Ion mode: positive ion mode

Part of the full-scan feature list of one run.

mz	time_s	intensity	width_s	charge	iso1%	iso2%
543.135	79	3.2e1	5	-	-	-
101.027	79	3.1e1	4	-	-	-
189.048	79	2.2e1	7	-	-	-
146.097	80	6.4e1	3	-	-	-
136.065	80	5.4e1	3	-	-	-
112.053	80	2.4e1	2	-	-	-
393.993	81	4.1e1	6	-	-	-
201.960	81	2.0e1	5	-	-	-
438.984	81	3.0e1	4	-	-	-
147.035	81	1.9e1	4	-	-	-
123.046	82	3.9e1	3	-	-	-
130.973	82	1.7e1	12	-	-	-
148.063	82	3.6e1	8	-	-	-
215.025	82	1.7e1	5	-	-	-
263.019	83	4.1e1	5	-	-	-
408.004	83	1.5e1	4	-	-	-
175.031	84	3.5e1	4	-	-	-
453.979	84	3.3e1	7	-	-	-
261.058	84	2.0e1	5	-	-	-
134.046	84	1.5e1	11	-	-	-
420.983	84	2.9e1	4	-	-	-
435.974	85	3.1e1	5	-	-	-
431.963	85	2.3e1	6	-	-	-
152.058	85	1.9e1	3	-	-	-
419.971	86	6.6e1	2	-	-	-
104.056	86	4.8e1	6	-	-	-
401.966	86	3.9e1	6	-	-	-
434.979	86	2.1e1	3	-	-	-
273.955	86	1.8e1	3	-	-	-
287.977	86	1.7e1	4	-	-	-
308.094	88	1.7e1	5	-	-	-
461.980	88	2.3e1	5	-	-	-
320.146	89	2.2e1	4	-	-	-
228.057	89	2.1e1	3	-	-	-
462.991	89	6.8e1	7	-	-	-
141.024	89	5.5e1	4	-	-	-
405.987	89	5.2e1	5	-	-	-
452.994	89	4.7e1	4	-	-	-
222.066	90	6.8e1	3	-	-	-
227.022	90	6.1e1	5	-	-	-
148.068	90	2.9e1	6	-	-	-
143.039	90	5.9e1	6	-	-	-
409.024	91	6.5e1	4	-	-	-
439.999	91	5.6e1	3	-	-	-
391.992	91	4.3e1	6	-	-	-
442.979	91	3.6e1	4	-	-	-
436.994	91	2.9e1	5	-	-	-
683.943	91	2.1e1	4	-	-	-
392.977	91	1.7e1	3	-	-	-
144.070	91	1.6e1	4	-	-	-
111.011	91	7.1e1	5	-	-	-
230.997	91	7.0e1	3	-	-	-
175.027	91	4.2e1	10	-	-	-
406.158	91	3.1e1	3	-	-	-
189.128	91	2.4e1	3	-	-	-
874.958	91	2.3e1	3	-	-	-
683.924	91	2.2e1	5	-	-	-
322.006	91	1.9e1	5	-	-	-
215.023	92	4.8e1	6	-	-	-
381.084	92	3.5e1	4	-	-	-
115.042	92	1.7e1	12	-	-	-
287.980	92	3.4e1	4	-	-	-
263.965	92	3.3e1	8	-	-	-
201.963	92	3.3e1	10	-	-	-
673.195	93	5.5e1	4	-	-	-
544.131	93	3.6e1	4	-	-	-
201.960	93	2.3e1	10	-	-	-
229.160	94	4.5e1	5	-	-	-
256.136	94	2.5e1	4	-	-	-
130.974	95	1.9e1	4	-	-	-
143.958	95	1.6e1	10	-	-	-
130.970	97	2.6e1	5	-	-	-
130.054	98	7.3e1	14	-	-	-
228.974	98	4.9e1	7	-	-	-
211.966	98	1.6e1	7	-	-	-
158.967	99	3.9e1	9	-	-	-
148.067	99	2.2e1	6	-	-	-
276.002	99	1.6e1	5	-	-	-
182.088	99	1.6e1	4	-	-	-
211.972	100	1.8e1	5	-	-	-
130.972	102	3.0e1	19	-	-	-
158.964	103	4.6e1	5	-	-	-
117.943	103	1.6e1	8	-	-	-
166.058	104	1.9e1	4	-	-	-
104.107	105	1.8e1	4	-	-	-
348.077	106	2.4e1	3	-	-	-
186.962	106	2.2e1	6	-	-	-
143.964	106	1.9e1	8	-	-	-
127.045	107	2.1e1	5	-	-	-
158.969	107	4.6e1	5	-	-	-
121.064	108	2.1e1	5	-	-	-
121.068	108	2.9e1	4	-	-	-
313.580	109	2.6e1	5	-	-	-
290.572	109	2.1e1	2	-	-	-
409.081	109	1.7e1	2	-	-	-
568.143	109	1.6e1	4	-	-	-
141.965	109	5.8e1	10	-	-	-
158.965	109	5.1e1	9	-	-	-
696.091	109	4.4e1	3	-	-	-
172.069	109	1.8e1	5	-	-	-
